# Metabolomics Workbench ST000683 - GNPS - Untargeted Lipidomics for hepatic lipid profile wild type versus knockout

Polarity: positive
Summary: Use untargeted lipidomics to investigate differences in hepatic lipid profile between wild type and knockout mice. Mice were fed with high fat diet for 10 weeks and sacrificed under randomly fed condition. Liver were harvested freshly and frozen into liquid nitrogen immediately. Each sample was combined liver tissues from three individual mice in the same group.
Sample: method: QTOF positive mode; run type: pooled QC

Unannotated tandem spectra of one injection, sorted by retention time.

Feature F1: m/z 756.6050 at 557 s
strong (>30%): 756.6052
medium (5-30%): 337.2430 696.5876
weak (<5%): 184.0730 416.3052 636.5523

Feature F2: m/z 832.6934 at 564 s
strong (>30%): 184.0720 521.4548 523.4723 549.4897 575.5056 601.5148 815.6774
medium (5-30%): 88.1123 559.4360 573.4888 577.5248 603.5318 649.5182 773.5074
weak (<5%): 519.4428 547.4813

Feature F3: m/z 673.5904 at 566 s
strong (>30%): 369.3504 673.5951
medium (5-30%): 305.2475 367.3352
weak (<5%): 147.1139 243.2114

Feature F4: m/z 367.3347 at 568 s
strong (>30%): 88.1124 89.1155
medium (5-30%): 367.3362

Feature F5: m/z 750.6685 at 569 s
strong (>30%): 750.6584
medium (5-30%): 88.1125 477.3930 549.4871
weak (<5%): 451.3739 453.3805 453.3990 463.3701 465.3909 479.4120 491.4094 493.4175 505.4240 507.4445 521.4570 533.4563 561.4880 563.4980 577.5220 603.5485 732.7315 743.6198

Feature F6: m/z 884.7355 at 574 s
strong (>30%): 575.4995 884.7438
medium (5-30%): 573.4849 867.7067
weak (<5%): 549.4825 577.5155 599.4996 600.5073 601.5167 611.4662 625.5110 849.6951

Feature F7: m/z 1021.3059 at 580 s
strong (>30%): 1021.3056
medium (5-30%): 1003.8681
weak (<5%): 59.0628 145.1088 184.0743 743.5802 743.6281 795.6318 821.6358 821.6692 822.6879 837.7019 847.6867 961.4978 961.6379 961.6860 985.5595 985.7057 986.8161

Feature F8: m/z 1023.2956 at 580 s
strong (>30%): 1023.3038
medium (5-30%): 175.1166 657.4485
weak (<5%): 59.0640 397.2327 657.3653 659.4595 745.6283 779.7092 795.6463 795.6796 821.6385 821.6819 822.6542 847.6353 898.7095 903.5331 922.7552 963.4213 963.5887 987.6764 988.6458

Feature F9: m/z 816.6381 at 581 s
strong (>30%): 517.4245 519.4393 521.4545 599.5022 799.6796
medium (5-30%): 261.2203 543.4391 545.4554 547.4697 571.4703 573.4857 601.5156 781.6663

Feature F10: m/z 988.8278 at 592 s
strong (>30%): 988.8254
medium (5-30%): 88.1130 824.6901 923.5653 971.6390
weak (<5%): 88.0760 599.4972 661.6059 677.5480 687.5331 823.6865 824.6561 833.4695 873.7087 907.4940 907.5213 907.5331 928.6903 954.8169 971.5794 971.7598 971.8258

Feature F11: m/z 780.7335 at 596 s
strong (>30%): 481.4236 495.4402 507.4374 509.4543 521.4532 535.4700 563.5022
medium (5-30%): 493.4199 523.4701 537.4850 549.4849 577.5148 591.5316 763.6793

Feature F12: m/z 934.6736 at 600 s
strong (>30%): 876.7130 934.6719
medium (5-30%): 849.6921 917.7536
weak (<5%): 588.5023 916.8283

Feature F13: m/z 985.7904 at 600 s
strong (>30%): 900.7210 903.7289 925.7082
medium (5-30%): 59.0630 88.1118 325.2126 546.3951 639.4942 900.6843 902.7463 927.7223 927.7483 941.7044 941.7300
weak (<5%): 623.5068 901.7423 902.7034 926.6899 968.7755

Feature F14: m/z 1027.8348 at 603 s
strong (>30%): 175.1183
medium (5-30%): 325.2094 659.4612 661.4685 661.4963 663.5037 1010.7113
weak (<5%): 184.0735 399.2506 902.7424

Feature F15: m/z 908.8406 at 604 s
strong (>30%): 575.4999 587.5017 589.5173 611.4993 623.4987 826.6962 890.8314 891.7404
medium (5-30%): 287.2373 325.2708 337.2740 561.4872 563.5046 599.4999 601.5145 609.4888 610.5976 613.5134 621.4920 635.5046 649.5181 873.7343

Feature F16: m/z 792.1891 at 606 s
strong (>30%): 184.0689 493.4334 495.4448 519.4360 519.4629 521.4452 551.4860 575.5129 577.5278
medium (5-30%): 130.1609 155.1433 263.2325 493.4069 495.4242 521.4700 547.4525 549.4813 775.7264
weak (<5%): 547.4954

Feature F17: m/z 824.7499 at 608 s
strong (>30%): 824.7516
medium (5-30%): 524.4686 525.4774 526.4827 549.4823 550.4838 551.4882 578.5134 579.5165
weak (<5%): 522.4409 523.4529 523.4739 527.4896 548.4742 552.5003 553.4892 576.4896 576.5176 577.5143 580.5170 606.5558 607.5445

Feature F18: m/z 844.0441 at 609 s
strong (>30%): 523.4621 547.4757 549.4706 551.5014 571.4651 573.4784 575.5054 577.5278 599.5024 827.7213
medium (5-30%): 269.2215 313.2676 545.4688 547.4494 549.4945 571.4839 573.4991 579.5238 587.4835 601.5344 825.6674 825.7405

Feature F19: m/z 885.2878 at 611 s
strong (>30%): 580.8253 885.2858
medium (5-30%): 563.5039 564.5015 581.8347 586.4884 587.5028 588.5090 589.5198 590.5229 600.5059 612.8828 613.8943 866.8253 867.8376 868.7509
weak (<5%): 264.2668 576.5082 597.4829 598.4904 612.5091 626.5234

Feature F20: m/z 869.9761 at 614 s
strong (>30%): 571.4630 572.5735 573.4793 573.5049 575.4963 577.5278 588.6060 597.4844 599.4888 603.5264 782.5485 782.5784 811.6849 853.7403
medium (5-30%): 88.1107 184.0739 264.2671 545.4587 549.4854 551.4982 587.4974 624.5207

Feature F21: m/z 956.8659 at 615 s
strong (>30%): 956.8630
medium (5-30%): 102.1283
weak (<5%): 74.0979 88.1138 953.8041

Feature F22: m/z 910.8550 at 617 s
strong (>30%): 589.5183 892.8480 893.7573
medium (5-30%): 262.2513 287.2368 327.2906 563.5029 565.5165 577.5175 591.5277 611.5034 612.6061 613.5181 623.5022 625.5209 630.6185 637.5176 828.7119
weak (<5%): 203.1788 269.2263 339.2884 651.5311

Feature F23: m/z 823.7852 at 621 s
strong (>30%): 523.4718 524.4750 549.4874 550.4910 578.5223
medium (5-30%): 522.4611 551.5008 552.5071 577.5175 606.5502
weak (<5%): 521.4542

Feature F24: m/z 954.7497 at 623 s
strong (>30%): 954.7513
medium (5-30%): 653.5445 937.8181
weak (<5%): 71.0625 575.5223 605.5358 607.5411 653.5124 654.5420 655.5242 655.5613 656.5757 847.5496 853.6951 853.7319 919.8021 919.8829 936.8753 937.7701 937.8456 937.8876 951.7454

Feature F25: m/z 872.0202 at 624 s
strong (>30%): 575.4998 599.5060 855.7542
medium (5-30%): 263.2310 313.2746 337.2761 551.5046 551.5237 573.4735 574.4831 576.4933 577.5104 577.5341 589.5958 598.5033 601.5075 603.5234 854.7468 854.7892
weak (<5%): 239.2467 261.2277 264.2659

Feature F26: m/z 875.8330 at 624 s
strong (>30%): 575.5015 576.5053 577.5165 578.5200 601.5172 602.5209 858.7620
medium (5-30%): 263.2376 603.5358 604.5344 840.7535 872.9969
weak (<5%): 264.2413 265.2531 313.2744

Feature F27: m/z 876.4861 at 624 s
strong (>30%): 575.5034 576.5063 577.5110 578.5212 579.5249 601.5193 602.5220 603.5251 859.7670
medium (5-30%): 604.5384 605.5413 841.7572
weak (<5%): 263.2369 873.9980

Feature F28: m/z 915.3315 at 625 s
strong (>30%): 610.8727 611.8790 612.8850 915.3326
medium (5-30%): 609.8665 613.8916
weak (<5%): 614.8956

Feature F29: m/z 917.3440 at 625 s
strong (>30%): 612.8841 613.8907 917.3445
medium (5-30%): 611.8800 614.8960

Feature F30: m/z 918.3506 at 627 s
strong (>30%): 613.8906 918.3519
medium (5-30%): 612.8858 614.8978

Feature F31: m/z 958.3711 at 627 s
strong (>30%): 958.3743
medium (5-30%): 88.1136 102.1283
weak (<5%): 59.0631 563.5150 577.5183 601.5361 611.8775 883.7812 940.9022

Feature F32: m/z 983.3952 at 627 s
strong (>30%): 983.4000
medium (5-30%): 88.1135 100.1133 101.1076 577.5102 600.5245 601.5106 602.5176 603.5267 604.5423 966.7807
weak (<5%): 102.1338 605.5623 901.6947

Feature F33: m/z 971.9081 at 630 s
strong (>30%): 88.1132
medium (5-30%): 89.0727 89.1158 601.5151 846.5352 894.7644 905.7644 954.8862
weak (<5%): 954.7933

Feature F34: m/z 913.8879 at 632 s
strong (>30%): 609.8637 610.8746 611.8837 612.8851 633.6377 855.7363 895.8691
medium (5-30%): 264.2666 265.2712 566.5257 592.5269 601.5189 608.8510 614.6228 615.5391 615.6157 617.5517 626.5322 632.6407 895.8288 896.8085 905.7686

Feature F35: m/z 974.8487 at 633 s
strong (>30%): 974.8629
medium (5-30%): 116.1433 601.5167 677.5712
weak (<5%): 88.1130 89.1177 114.0887 267.2679 301.1467 577.5373 579.5159 604.5334 605.5434 627.5275 673.5298 675.5449 675.5692 679.6111 696.5729 957.6874 957.8174

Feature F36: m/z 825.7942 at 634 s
strong (>30%): 551.5036 552.5060
medium (5-30%): 523.4691 524.4744 580.5366
weak (<5%): 579.5348

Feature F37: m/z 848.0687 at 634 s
strong (>30%): 549.4816 575.5024 577.5220
medium (5-30%): 547.4644 550.4866 551.4662 551.4954 551.5170 565.5074 574.4991 576.4938 577.4954 602.5107 603.5176 603.5467
weak (<5%): 239.2353 576.5311

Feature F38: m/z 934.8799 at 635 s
strong (>30%): 934.8718
medium (5-30%): 102.1285
weak (<5%): 74.0973 88.1131 603.5334 630.5544 650.6580 908.7717 917.8102 931.8992

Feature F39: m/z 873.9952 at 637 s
strong (>30%): 574.4910 575.4971 575.5225 576.5127 577.5156 599.5052 600.5027 601.5153 856.7360
medium (5-30%): 574.6119 576.6103 578.5067 591.5436 602.5060 603.5257 856.8613 857.7634
weak (<5%): 261.2271 786.6052 786.6338 856.7902 856.8263

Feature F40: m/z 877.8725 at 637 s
strong (>30%): 576.5068 577.5176 578.5203 580.5368 603.5339 604.5369
medium (5-30%): 575.5034 579.5330 860.7802
weak (<5%): 606.5516

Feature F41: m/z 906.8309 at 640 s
strong (>30%): 906.8284
medium (5-30%): 603.5224 604.5350 605.5369 606.5416 607.5493 608.5591
weak (<5%): 575.4993 576.5107 577.5038 602.5156 602.5370 609.5661 625.5163 631.5555 632.5671 633.5580 633.5776 871.7947 889.7991 903.9169

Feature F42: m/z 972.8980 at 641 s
strong (>30%): 972.8890
medium (5-30%): 88.1128
weak (<5%): 604.5364 871.7640 969.7946

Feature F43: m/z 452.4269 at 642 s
strong (>30%): 369.3540 410.3716 452.4258
medium (5-30%): 243.2097 261.9829 357.9402 369.3288 392.0947 392.1031 410.3897 435.3774
weak (<5%): 119.0829 147.1245 167.9961 215.1760 410.4030

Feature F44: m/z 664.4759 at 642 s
strong (>30%): 369.3495
medium (5-30%): 496.2680 552.3251 552.3615 608.3794 608.4103 629.5370
weak (<5%): 370.3506

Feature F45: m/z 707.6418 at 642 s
strong (>30%): 707.6346
medium (5-30%): 59.0624 672.3802
weak (<5%): 59.0728 184.0788 369.3463 630.5151

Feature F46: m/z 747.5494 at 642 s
strong (>30%): 747.5599
medium (5-30%): 319.1969 369.3511 379.2184
weak (<5%): 149.1343 175.1451 379.2834

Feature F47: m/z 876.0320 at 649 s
strong (>30%): 575.5020 576.5070 577.5200 578.5226 602.5161 603.5332
medium (5-30%): 601.5166 858.7541
weak (<5%): 579.5394 604.5467

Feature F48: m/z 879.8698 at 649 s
strong (>30%): 577.5187 578.5215 579.5334 580.5367 605.5499 606.5530
medium (5-30%): 862.7949

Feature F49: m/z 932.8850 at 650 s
strong (>30%): 603.5322 631.5616 632.5689 633.5763
medium (5-30%): 602.5220 604.5375 605.5410 606.5541 607.5576 630.5539 634.5841 635.5870 659.5872 915.8298
weak (<5%): 601.5172 658.5863

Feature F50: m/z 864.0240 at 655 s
strong (>30%): 563.5385 564.5424 589.5561 590.5574
medium (5-30%): 577.5176 578.5221 846.7983
weak (<5%): 604.5345

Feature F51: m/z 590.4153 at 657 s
strong (>30%): 573.3995
medium (5-30%): 88.1140 89.0580 97.1029 121.0659 133.0822 247.2105 273.2224 289.2556 291.2287 447.2617 573.3739 588.7051
weak (<5%): 71.0877 177.1111 447.2380 573.4396

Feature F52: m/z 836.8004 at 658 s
strong (>30%): 537.5239 563.5394 836.7971
medium (5-30%): 565.5518 577.5236 819.7834
weak (<5%): 551.5027

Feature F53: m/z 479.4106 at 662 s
strong (>30%): 88.1131
medium (5-30%): 89.1167

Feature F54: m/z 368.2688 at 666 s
strong (>30%): 88.1130 89.1166 368.2698
medium (5-30%): 323.3123
weak (<5%): 199.9634

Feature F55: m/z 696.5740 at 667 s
strong (>30%): 696.5728
medium (5-30%): 327.2275 397.3723 397.3918 581.5422
weak (<5%): 229.1897 328.2371 370.3466 579.5635 679.4346

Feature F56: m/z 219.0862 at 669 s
strong (>30%): 98.9756 159.0313
medium (5-30%): 54.9867 99.9797 121.1029 158.9956 159.0093 159.0692 177.0600 202.1137 203.1422
weak (<5%): 133.1027 177.9782 184.1073

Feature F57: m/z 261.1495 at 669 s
strong (>30%): 54.9883 98.9762 99.9779 160.0059
medium (5-30%): 70.0656 79.0603 132.1395 140.0015 141.0056 159.0394

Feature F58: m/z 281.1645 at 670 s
strong (>30%): 149.0226 150.0261 151.0280
medium (5-30%): 206.0889 207.0922 281.1641
weak (<5%): 121.0276

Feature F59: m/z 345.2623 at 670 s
strong (>30%): 285.1663 328.0786
medium (5-30%): 98.9778 104.9920 155.0308 173.0480 181.0123 229.1062 262.9814 263.0002 263.0258 266.9600 278.2086 285.0552 295.2457 304.1454 309.2545 327.2596 328.0145 328.1845 328.2043 345.2577

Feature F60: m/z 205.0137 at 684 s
strong (>30%): 149.0228
medium (5-30%): 118.0638 121.0287 146.0599 163.9655 188.0701 205.0144

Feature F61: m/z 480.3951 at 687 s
strong (>30%): 88.1126 480.3951
medium (5-30%): 89.1163 167.9930 462.2510 463.3876
weak (<5%): 90.1180 414.2675 445.3789

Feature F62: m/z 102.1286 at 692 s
strong (>30%): 60.0468 60.0832 102.1273
medium (5-30%): 58.0686 74.0975

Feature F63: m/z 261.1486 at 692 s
strong (>30%): 98.9758 140.0014 201.0625 242.9718
medium (5-30%): 88.1156 130.0992 141.0108 142.0326 159.0351 159.9352 159.9915 160.0066 160.0307 201.0124 202.0101 219.0930 220.0541 226.1125
weak (<5%): 102.1283

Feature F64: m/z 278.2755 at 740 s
strong (>30%): 149.0229
medium (5-30%): 98.9756 158.0118 205.0859

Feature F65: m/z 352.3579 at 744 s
strong (>30%): 74.0977 352.3564
